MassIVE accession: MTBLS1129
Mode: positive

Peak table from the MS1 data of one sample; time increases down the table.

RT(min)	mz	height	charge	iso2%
2.44	534.065	6.5e3	-	-
2.44	533.660	6.0e3	-	-
2.44	666.825	4.4e3	2	-
2.44	288.169	4.3e3	-	-
2.44	534.265	3.6e3	-	-
2.44	168.023	3.4e3	-	-
2.44	686.314	9.7e3	-	-
2.44	505.274	7.5e3	3	-
2.44	362.634	6.1e3	-	-
2.45	155.154	9.2e3	-	-
2.45	504.933	8.9e3	-	-
2.45	429.235	6.2e3	-	-
2.45	529.787	6.0e3	2	-
2.45	517.302	5.8e3	1	-
2.45	571.299	3.4e3	-	-
2.45	316.210	6.6e3	-	-
2.45	406.553	6.5e3	3	-
2.45	361.676	5.2e3	-	-
2.45	605.324	4.4e3	2	-
2.46	403.886	9.2e3	3	-
2.46	236.999	3.9e3	-	-
2.46	462.235	3.4e3	-	-
2.46	434.875	8.0e3	3	-
2.46	239.966	5.6e3	-	-
2.46	622.315	4.7e3	2	-
2.46	118.123	4.4e3	-	-
2.46	447.524	4.0e3	3	-
2.46	414.242	3.4e3	-	-
2.47	547.947	1.7e4	3	-
2.47	437.728	9.0e3	2	-
2.47	651.806	4.6e3	2	-
2.47	560.599	3.6e3	3	-
2.48	547.952	1.7e4	3	-
2.48	461.248	8.2e3	3	-
2.48	491.755	8.1e3	2	-
2.48	469.773	6.1e3	2	-
2.48	471.214	5.7e3	-	-
2.48	470.721	5.5e3	-	-
2.48	691.369	4.4e3	2	-
2.48	458.553	1.1e4	3	-
2.48	687.322	4.9e3	2	-
2.49	534.744	7.6e3	2	-
2.49	301.120	6.4e3	-	-
2.49	371.219	4.5e3	2	-
2.49	361.126	3.8e3	-	-
2.49	636.835	3.4e3	2	-
2.49	384.773	1.3e4	2	-
2.49	424.894	1.1e4	1	-
2.49	477.561	8.7e3	3	-
2.49	494.622	5.4e3	-	-
2.49	215.656	4.3e3	-	-
2.49	317.216	3.5e3	-	-
2.50	520.239	1.7e4	3	-
2.50	174.021	1.7e4	1	-
2.50	128.019	1.3e4	-	-
2.50	760.882	1.2e4	2	-
2.50	505.264	9.6e3	3	-
2.50	522.289	6.3e3	2	-
2.50	779.854	6.0e3	2	-
2.50	213.983	3.9e3	-	-
2.50	768.531	3.7e3	1	-
2.50	514.915	3.6e3	3	-
2.50	507.594	3.5e3	3	-
2.50	268.660	1.7e4	-	-
2.50	771.868	4.7e3	2	-
2.50	423.224	4.5e3	-	-
2.50	460.238	4.3e3	-	-
2.50	532.888	3.9e3	3	-
2.50	236.070	3.7e3	-	-
2.51	438.913	1.3e4	3	-
2.51	465.233	8.0e3	1	-
2.51	257.979	4.5e3	-	-
2.51	188.070	2.7e4	1	-
2.51	247.144	1.6e4	-	-
2.51	285.100	1.2e4	-	-
2.51	210.052	5.9e3	-	-
2.51	344.183	5.6e3	-	-
2.51	146.059	4.0e3	-	-
2.52	198.942	1.5e4	-	-
2.52	188.920	1.2e4	-	-
2.52	280.100	9.5e3	-	-
2.52	151.035	8.3e3	-	-
2.52	231.907	7.9e3	-	-
2.52	120.081	7.0e3	-	-
2.52	167.012	1.7e4	-	-
2.52	255.945	1.2e4	-	-
2.52	585.373	1.2e4	1	-
2.52	364.187	5.5e3	-	-
2.52	129.979	3.4e3	-	-
2.53	293.189	4.3e3	-	-
2.53	390.693	4.2e3	-	-
2.53	392.677	2.5e4	2	-
2.53	392.927	2.1e4	-	-
2.53	295.127	8.6e3	-	-
2.53	383.191	8.1e3	-	-
2.53	517.908	7.4e3	3	-
2.53	535.882	6.8e3	3	-
2.53	402.163	6.2e3	2	-
2.53	784.343	5.8e3	2	-
2.53	490.209	5.2e3	3	-
2.53	402.414	4.8e3	-	-
2.53	530.554	4.0e3	3	-
2.53	488.283	3.8e3	1	-
2.53	126.990	3.8e3	-	-
2.53	388.932	3.7e3	-	-
2.53	776.356	3.7e3	2	-
2.53	388.681	3.6e3	2	-
2.54	594.803	7.9e3	2	-
2.54	528.262	5.7e3	1	-
2.54	409.522	5.4e3	3	-
2.55	130.158	9.1e3	-	-
2.55	560.254	5.1e3	3	-
2.55	820.900	3.8e3	2	-
2.56	327.200	2.0e4	1	-
2.56	344.227	1.2e4	-	-
2.56	365.155	3.7e3	-	-
2.56	239.966	6.4e3	-	-
2.57	372.220	7.5e3	-	-
2.57	346.140	6.1e3	2	-
2.57	654.325	4.6e3	-	-
2.57	519.248	3.6e3	-	-
2.57	547.757	6.8e3	1	-
2.57	552.259	3.9e3	-	-
2.58	139.018	8.4e3	-	-
2.58	463.911	6.2e3	3	-
2.58	291.098	3.9e3	-	-
2.58	378.157	3.4e3	3	-
2.58	358.197	1.7e4	-	-
2.58	526.292	7.5e3	-	-
2.58	491.753	6.7e3	-	-
2.58	257.975	4.3e3	-	-
2.59	472.288	8.0e3	2	-
2.59	526.046	6.6e3	2	-
2.59	559.354	4.5e3	-	-
2.59	578.793	3.8e3	2	-
2.59	246.170	2.6e4	-	-
2.59	583.279	2.0e4	2	-
2.59	719.218	7.3e3	-	-
2.59	629.317	6.9e3	-	-
2.59	459.988	6.1e3	2	-
2.59	460.238	5.3e3	-	-
2.59	629.064	4.8e3	2	-
2.60	718.930	9.4e3	-	-
2.60	718.787	7.0e3	-	-
2.60	629.187	6.6e3	-	-
2.60	401.837	6.2e3	3	-
2.60	345.200	5.7e3	3	-
2.60	719.357	5.7e3	-	-
2.60	629.442	5.4e3	-	-
2.60	545.293	4.5e3	1	-
2.60	456.233	1.8e4	2	-
2.60	827.749	1.7e4	-	-
2.60	770.737	1.1e4	-	-
2.60	770.563	8.7e3	3	-
2.60	660.629	8.6e3	-	-
2.60	771.067	6.8e3	-	-
2.60	578.302	6.3e3	-	-
2.60	715.788	5.8e3	-	-
2.60	838.413	4.3e3	2	-
2.60	661.205	4.3e3	-	-
2.60	554.283	3.6e3	2	-
2.60	661.347	3.5e3	-	-
2.61	709.652	2.7e4	1	-
2.61	621.195	2.4e4	2	-
2.61	710.504	2.4e4	-	-
2.61	621.571	2.2e4	-	-
2.61	993.501	1.9e4	-	-
2.61	827.757	1.9e4	1	-
2.61	993.703	1.9e4	-	-
2.61	834.415	1.5e4	-	-
2.61	993.302	1.3e4	1	-
2.61	993.903	1.2e4	-	-
2.61	660.775	1.2e4	-	-
2.61	715.354	1.1e4	-	-
2.61	715.497	1.1e4	-	-
2.61	660.915	1.1e4	-	-
2.61	834.243	1.1e4	3	-
2.61	452.729	9.7e3	2	-
2.61	834.746	9.6e3	-	-
2.61	715.213	8.8e3	-	-
2.61	661.059	8.8e3	-	-
2.61	715.644	8.2e3	-	-
2.61	994.102	8.1e3	-	-
2.61	671.071	6.7e3	-	-
2.61	670.920	6.4e3	-	-
2.61	671.776	6.2e3	2	-
2.61	578.430	5.9e3	-	-
2.61	679.066	5.9e3	-	-
2.61	694.928	5.6e3	-	-
2.61	679.213	5.4e3	-	-
2.61	782.571	5.2e3	-	-
2.61	993.101	4.8e3	-	-
2.61	678.926	4.5e3	-	-
2.61	792.072	4.4e3	-	-
2.61	695.074	4.4e3	-	-
2.61	578.551	4.4e3	-	-
2.61	670.784	4.3e3	-	-
2.61	679.350	4.3e3	-	-
2.61	642.625	4.3e3	-	-
2.61	834.080	4.1e3	-	-
2.61	791.909	4.1e3	3	-
2.61	671.209	4.0e3	-	-
2.61	840.737	3.9e3	-	-
2.61	619.194	3.7e3	-	-
2.61	578.176	3.7e3	-	-
2.61	660.490	3.6e3	-	-
2.61	691.355	3.6e3	-	-
2.61	694.787	3.5e3	-	-
2.61	448.189	1.5e4	3	-
2.61	621.073	8.4e3	-	-
2.61	305.161	4.6e3	-	-
2.61	333.179	4.5e3	2	-
2.61	782.739	4.2e3	-	-
2.61	831.914	3.9e3	-	-
2.61	642.334	3.7e3	-	-
2.61	835.087	3.5e3	-	-
2.61	460.837	3.4e3	3	-
2.62	392.186	1.5e4	2	-
2.62	573.758	6.8e3	-	-
2.62	236.999	4.1e3	-	-
2.62	395.490	3.9e3	3	-
2.62	605.332	1.3e4	2	-
2.62	373.214	1.3e4	2	-
2.62	403.891	1.2e4	3	-
2.62	261.795	7.3e3	-	-
2.62	494.951	6.9e3	3	-
2.62	416.541	4.8e3	-	-
2.62	763.349	4.2e3	-	-
2.62	609.779	4.1e3	-	-
2.62	397.886	3.7e3	3	-
2.63	442.589	1.1e4	3	-
2.63	383.897	7.7e3	-	-
2.63	575.341	5.1e3	1	-
2.63	574.694	4.6e3	-	-
2.63	231.907	4.3e3	-	-
2.63	574.893	3.4e3	-	-
2.63	574.500	6.5e3	-	-
2.63	456.848	4.6e3	-	-
2.63	456.646	4.4e3	-	-
2.63	343.233	4.3e3	-	-
2.64	285.207	6.4e3	-	-
2.64	507.935	4.8e3	3	-
2.64	677.499	3.8e3	-	-
2.65	190.089	3.9e3	-	-
2.65	494.772	3.7e3	-	-
2.66	388.253	1.9e4	-	-
2.66	272.933	6.9e3	-	-
2.66	440.250	5.0e3	1	-
2.67	519.767	1.0e4	-	-
2.67	371.228	1.0e4	-	-
2.67	359.496	3.8e3	-	-
2.67	593.908	3.5e3	-	-
2.67	594.107	3.5e3	-	-
2.67	667.091	7.0e3	2	-
2.67	494.267	6.8e3	-	-
2.67	666.842	6.0e3	2	-
2.67	368.696	5.8e3	2	-
2.67	713.425	5.0e3	1	-
2.67	257.979	4.1e3	-	-
2.67	658.353	3.7e3	3	-
2.67	706.085	3.6e3	-	-
2.67	494.522	3.4e3	-	-
2.68	687.318	1.2e4	2	-
2.68	357.220	5.7e3	2	-
2.68	509.235	4.8e3	2	-
2.68	471.199	3.8e3	3	-
2.68	699.100	3.6e3	2	-
2.68	706.225	3.5e3	-	-
2.68	699.357	6.5e3	-	-
2.68	544.757	3.4e3	2	-
2.69	272.186	1.9e4	1	-
2.69	377.145	8.6e3	1	-
2.69	605.311	6.9e3	2	-
2.69	215.125	6.8e3	-	-
2.69	672.355	5.8e3	2	-
2.69	399.126	4.5e3	-	-
2.69	409.218	3.9e3	-	-
2.69	336.195	3.9e3	-	-
2.69	414.742	3.4e3	2	-
2.69	417.452	2.5e4	2	-
2.69	417.703	2.0e4	-	-
2.69	556.265	1.6e4	3	-
2.69	814.915	1.5e4	2	-
2.69	537.610	8.7e3	3	-
2.69	450.502	6.6e3	-	-
2.69	450.249	5.7e3	2	-
2.69	418.204	4.2e3	-	-
2.69	578.307	3.7e3	2	-
2.69	639.341	3.7e3	-	-
2.69	717.863	3.6e3	-	-
2.69	568.911	3.5e3	3	-
2.69	426.937	3.5e3	2	-
2.70	328.159	1.3e4	2	-
2.70	219.111	6.2e3	3	-
2.70	220.063	6.0e3	-	-
2.70	147.092	9.9e3	1	-
2.70	441.231	7.5e3	-	-
2.70	787.117	6.8e3	2	-
2.70	246.170	6.5e3	-	-
2.70	393.756	5.0e3	-	-
2.70	506.623	4.6e3	3	-
2.70	830.596	4.5e3	-	-
2.70	629.896	4.0e3	-	-
2.70	830.802	3.7e3	-	-
2.71	758.572	2.7e4	1	-
2.71	766.562	1.8e4	-	-
2.71	948.960	1.8e4	-	-
2.71	766.360	1.4e4	1	-
2.71	947.960	1.3e4	-	-
2.71	787.368	9.9e3	2	-
2.71	957.946	7.5e3	-	-
2.71	957.694	6.4e3	2	-
2.71	766.163	6.2e3	-	-
2.71	630.098	5.8e3	-	-
2.71	793.382	5.7e3	-	-
2.71	830.394	5.0e3	-	-
2.71	330.205	5.0e3	-	-
2.71	793.184	4.8e3	-	-
2.71	630.300	4.8e3	-	-
2.71	767.157	4.7e3	-	-
2.71	373.844	4.6e3	3	-
2.71	763.363	4.5e3	-	-
2.71	638.968	4.5e3	-	-
2.71	774.150	4.4e3	-	-
2.71	830.194	4.0e3	-	-
2.71	915.447	3.7e3	-	-
2.71	793.580	3.6e3	-	-
2.71	639.136	3.6e3	-	-
2.71	763.565	3.4e3	-	-
2.71	766.760	1.2e4	-	-
2.71	766.960	7.5e3	-	-
2.71	413.239	4.6e3	-	-
2.71	231.910	3.9e3	-	-
2.71	630.498	3.8e3	-	-
2.71	359.264	3.4e3	-	-
2.72	486.590	1.0e4	-	-
2.72	402.745	5.8e3	-	-
2.72	573.304	1.4e4	2	-
2.72	583.697	1.2e4	-	-
2.72	465.922	9.8e3	3	-
2.72	583.501	8.2e3	-	-
2.72	486.418	7.8e3	3	-
2.72	698.375	7.7e3	2	-
2.72	640.325	6.7e3	2	-
2.72	682.006	6.4e3	3	-
2.72	584.102	5.6e3	-	-
2.72	749.123	5.6e3	2	-
2.72	729.369	5.2e3	-	-
2.72	364.186	4.5e3	-	-
2.72	749.870	4.2e3	-	-
2.72	474.237	3.6e3	3	-
2.72	632.826	3.5e3	2	-
2.73	511.761	1.2e4	-	-
2.73	511.507	1.0e4	2	-
2.73	583.897	8.2e3	-	-
2.73	357.191	5.0e3	3	-
2.73	457.785	4.3e3	2	-
2.73	549.279	3.6e3	2	-
2.73	470.334	3.4e3	-	-
2.73	622.799	1.2e4	2	-
2.73	583.706	1.0e4	-	-
2.73	737.389	9.8e3	2	-
2.73	506.269	8.0e3	2	-
2.73	320.722	7.9e3	2	-
2.73	578.800	5.2e3	2	-
2.73	215.092	4.4e3	-	-
2.73	495.285	3.7e3	2	-
2.74	394.874	1.5e4	3	-
2.74	504.584	7.7e3	3	-
2.74	591.806	6.0e3	2	-
2.74	530.308	3.9e3	-	-
2.74	378.689	3.7e3	-	-
2.74	478.238	2.7e4	2	-
2.74	478.489	2.4e4	-	-
2.74	637.312	1.1e4	3	-
2.74	413.882	1.1e4	3	-
2.74	478.990	6.8e3	-	-
2.74	557.265	5.6e3	1	-
2.74	447.900	5.5e3	-	-
2.74	487.727	5.0e3	2	-
2.74	553.289	4.8e3	-	-
2.74	487.975	4.4e3	-	-
2.74	363.659	4.2e3	-	-
2.75	623.307	7.5e3	-	-
2.75	400.584	5.5e3	3	-
2.75	456.684	5.2e3	-	-
2.75	620.317	4.9e3	2	-
2.75	431.429	4.1e3	-	-
2.75	688.357	3.9e3	1	-
2.75	874.413	3.6e3	-	-
2.75	718.375	3.6e3	-	-
2.75	432.280	2.3e4	1	-
2.75	437.235	2.2e4	1	-
2.75	538.784	1.8e4	-	-
2.75	538.532	1.5e4	2	-
2.75	365.867	8.9e3	3	-
2.75	548.287	8.0e3	2	-
2.75	415.253	7.4e3	-	-
2.75	539.281	5.6e3	-	-
2.75	431.026	5.5e3	-	-
